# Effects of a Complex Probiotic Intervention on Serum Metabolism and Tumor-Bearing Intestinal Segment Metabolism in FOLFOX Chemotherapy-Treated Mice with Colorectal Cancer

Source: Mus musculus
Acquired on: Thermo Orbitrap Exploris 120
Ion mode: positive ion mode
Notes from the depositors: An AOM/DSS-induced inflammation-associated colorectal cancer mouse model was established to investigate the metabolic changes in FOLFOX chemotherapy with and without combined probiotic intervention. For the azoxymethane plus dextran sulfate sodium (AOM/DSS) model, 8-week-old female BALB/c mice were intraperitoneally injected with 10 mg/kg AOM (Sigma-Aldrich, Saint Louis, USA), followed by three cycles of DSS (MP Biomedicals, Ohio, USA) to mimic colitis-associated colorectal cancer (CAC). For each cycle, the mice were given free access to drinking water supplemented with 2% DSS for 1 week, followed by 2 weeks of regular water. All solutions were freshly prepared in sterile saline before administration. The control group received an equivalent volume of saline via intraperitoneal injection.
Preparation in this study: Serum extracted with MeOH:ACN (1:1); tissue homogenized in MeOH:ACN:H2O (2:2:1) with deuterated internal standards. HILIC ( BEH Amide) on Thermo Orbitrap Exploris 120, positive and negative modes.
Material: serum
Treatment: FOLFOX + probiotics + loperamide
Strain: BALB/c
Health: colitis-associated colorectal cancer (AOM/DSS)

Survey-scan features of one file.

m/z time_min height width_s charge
160.200 3.23 3.6e7 3 1
169.257 3.23 1.2e7 4 1
84.126 3.23 5.5e6 4 1
159.194 3.23 4.6e6 3 -
148.043 3.26 3.3e6 2 -
128.953 3.29 5.7e7 4 -
398.924 3.29 1.3e7 2 -
250.949 3.29 9.8e6 3 -
316.920 3.29 8.5e6 3 -
668.893 3.29 5.5e6 2 -
521.928 3.29 4.9e6 2 -
520.919 3.29 4.2e6 2 -
602.922 3.29 3.7e6 2 -
438.916 3.29 3.5e6 3 -
104.992 3.30 2.4e8 3 1
84.557 3.30 3.8e6 2 -
621.975 3.31 1.1e7 6 -
580.472 3.31 4.9e6 6 -
990.487 3.31 3.8e6 5 1
268.998 3.32 6.4e8 5 1
433.004 3.32 3.6e8 5 1
515.007 3.32 3.3e8 5 1
597.010 3.32 2.6e8 5 1
186.995 3.32 2.5e8 7 1
679.013 3.32 2.1e8 5 1
351.001 3.32 1.8e8 5 1
761.016 3.32 1.7e8 4 1
843.019 3.32 1.3e8 3 1
925.022 3.32 8.0e7 3 1
1007.026 3.32 5.3e7 3 1
526.988 3.32 4.0e7 5 1
608.991 3.32 3.6e7 5 1
649.992 3.32 3.5e7 5 1
690.994 3.32 3.2e7 5 1
731.995 3.32 3.0e7 5 1
813.998 3.32 2.2e7 5 1
802.018 3.32 2.2e7 3 1
720.015 3.32 2.1e7 3 1
855.000 3.32 2.0e7 4 1
896.001 3.32 1.7e7 4 1
937.003 3.32 1.6e7 4 1
568.491 3.32 1.3e7 5 2
966.025 3.32 1.2e7 3 2
732.497 3.32 1.2e7 5 1
527.490 3.32 1.1e7 5 1
843.521 3.32 1.1e7 3 -
638.012 3.32 1.1e7 3 1
75.446 3.32 1.1e7 4 -
802.519 3.32 1.0e7 3 1
761.518 3.32 9.6e6 3 -
855.501 3.32 9.2e6 4 -
814.500 3.32 9.1e6 5 2
1019.007 3.32 8.8e6 4 2
720.516 3.32 8.8e6 3 -
1060.008 3.32 8.6e6 3 1
84.558 3.32 8.5e6 3 -
1101.011 3.32 7.3e6 3 2
925.524 3.32 6.9e6 3 -
937.505 3.32 6.4e6 4 1
93.669 3.32 6.3e6 3 -
978.507 3.32 6.2e6 3 1
1007.529 3.32 6.1e6 3 -
1048.530 3.32 5.0e6 3 -
1130.032 3.32 4.8e6 3 -
485.986 3.32 4.7e6 5 -
1089.532 3.32 4.3e6 3 2
638.514 3.32 3.7e6 3 -
1031.489 3.32 3.5e6 4 2
102.781 3.32 3.3e6 3 -
784.977 3.33 6.7e7 5 1
567.989 3.33 4.9e7 5 1
866.980 3.33 4.8e7 5 1
948.984 3.33 3.5e7 5 1
1089.030 3.33 2.6e7 3 1
772.997 3.33 2.6e7 5 1
884.021 3.33 1.9e7 3 1
650.494 3.33 1.2e7 5 1
978.005 3.33 1.2e7 3 1
773.499 3.33 1.2e7 4 1
1171.033 3.33 1.2e7 3 1
1030.987 3.33 1.1e7 5 1
691.496 3.33 1.1e7 5 -
609.492 3.33 1.1e7 5 2
1048.029 3.33 8.6e6 3 1
884.522 3.33 7.9e6 3 1
896.503 3.33 7.8e6 4 1
1112.990 3.33 6.7e6 5 1
744.478 3.33 6.0e6 5 2
679.515 3.33 5.9e6 3 -
1060.510 3.33 5.1e6 3 1
1071.989 3.33 5.0e6 4 1
1142.013 3.33 4.7e6 3 1
1194.994 3.33 4.4e6 3 -
78.109 3.33 4.0e6 4 -
1183.014 3.33 3.5e6 3 -
620.971 3.34 8.2e7 6 -
702.974 3.34 8.0e7 5 1
743.976 3.34 1.8e7 5 1
661.973 3.34 1.7e7 5 1
825.979 3.34 1.4e7 5 -
907.982 3.34 1.1e7 5 -
989.986 3.34 7.0e6 5 1
826.481 3.34 6.4e6 5 -
785.479 3.34 6.3e6 5 1
703.476 3.34 6.0e6 5 -
867.482 3.34 5.7e6 5 -
908.484 3.34 5.7e6 5 1
539.470 3.34 5.3e6 6 -
949.485 3.34 5.2e6 5 2
621.473 3.34 5.0e6 5 -
538.968 3.35 8.9e7 6 1
456.965 3.35 6.2e7 7 1
374.962 3.35 5.1e7 8 1
579.970 3.35 2.0e7 6 1
497.967 3.35 1.3e7 6 1
755.957 3.35 1.1e7 6 1
796.958 3.35 1.0e7 6 1
837.959 3.35 8.7e6 6 1
878.961 3.35 7.5e6 6 1
919.963 3.35 7.4e6 5 -
972.945 3.35 7.1e6 4 1
960.964 3.35 6.4e6 5 1
472.997 3.35 5.6e6 7 1
662.475 3.35 5.3e6 6 2
1042.967 3.35 5.3e6 5 1
1001.966 3.35 5.2e6 5 -
756.458 3.35 4.3e6 4 -
390.994 3.35 4.1e6 7 -
1083.970 3.35 4.1e6 5 -
838.461 3.35 4.1e6 6 -
1136.952 3.35 4.1e6 4 1
797.460 3.35 3.8e6 6 -
879.462 3.35 3.8e6 5 -
715.457 3.35 3.7e6 4 -
1013.947 3.35 3.3e6 4 -
292.959 3.36 6.7e7 8 1
226.988 3.36 3.7e7 9 -
644.933 3.36 2.2e7 4 1
726.936 3.36 2.1e7 4 1
808.939 3.36 2.0e7 5 1
890.942 3.36 1.3e7 6 1
714.955 3.36 1.3e7 3 1
673.954 3.36 1.2e7 3 1
550.949 3.36 1.1e7 4 1
509.948 3.36 1.0e7 4 -
632.952 3.36 9.4e6 4 -
578.961 3.36 9.0e6 5 -
591.951 3.36 8.7e6 4 1
685.934 3.36 7.7e6 3 -
767.937 3.36 7.4e6 3 -
849.940 3.36 5.8e6 3 2
1054.948 3.36 5.1e6 4 1
660.964 3.36 4.9e6 4 -
931.944 3.36 4.1e6 3 1
622.950 3.36 3.9e6 5 -
786.953 3.36 3.5e6 4 1
674.455 3.36 3.5e6 3 -
902.923 3.36 3.3e6 3 -
943.924 3.36 3.3e6 3 -
562.930 3.37 2.0e7 4 1
480.927 3.37 1.8e7 5 1
496.958 3.37 1.3e7 5 -
414.955 3.37 1.0e7 5 1
832.900 3.37 6.8e6 3 1
521.928 3.37 6.3e6 3 -
603.931 3.37 6.1e6 3 -
750.897 3.37 5.8e6 3 -
738.916 3.37 5.2e6 3 -
779.918 3.37 4.9e6 3 -
697.915 3.37 4.5e6 4 -
656.913 3.37 4.3e6 3 -
615.912 3.37 4.1e6 3 -
820.919 3.37 4.1e6 3 -
861.921 3.37 3.7e6 3 -
574.910 3.37 3.5e6 3 -
468.946 3.37 3.5e6 4 -
791.898 3.37 3.3e6 3 -
914.903 3.37 3.3e6 3 -
128.953 3.38 6.6e7 4 1
398.924 3.38 1.4e7 6 1
332.952 3.38 1.3e7 5 1
668.894 3.38 6.3e6 3 1
586.891 3.38 5.6e6 4 -
520.919 3.38 4.7e6 5 -
602.922 3.38 3.9e6 4 -
298.025 3.38 3.8e6 3 -
492.907 3.38 3.6e6 3 -
250.949 3.40 1.2e7 7 1
316.921 3.40 1.2e7 6 1
340.047 3.40 6.1e6 3 -
134.019 3.40 4.7e6 3 -
438.916 3.40 4.6e6 5 1
504.888 3.40 4.3e6 5 -
154.059 3.41 4.5e7 3 1
176.041 3.41 3.8e7 3 1
136.048 3.41 2.0e7 3 -
258.044 3.41 7.1e6 3 -
364.008 3.41 3.5e6 3 -
132.077 3.42 1.2e8 3 1
356.913 3.42 4.4e6 6 1
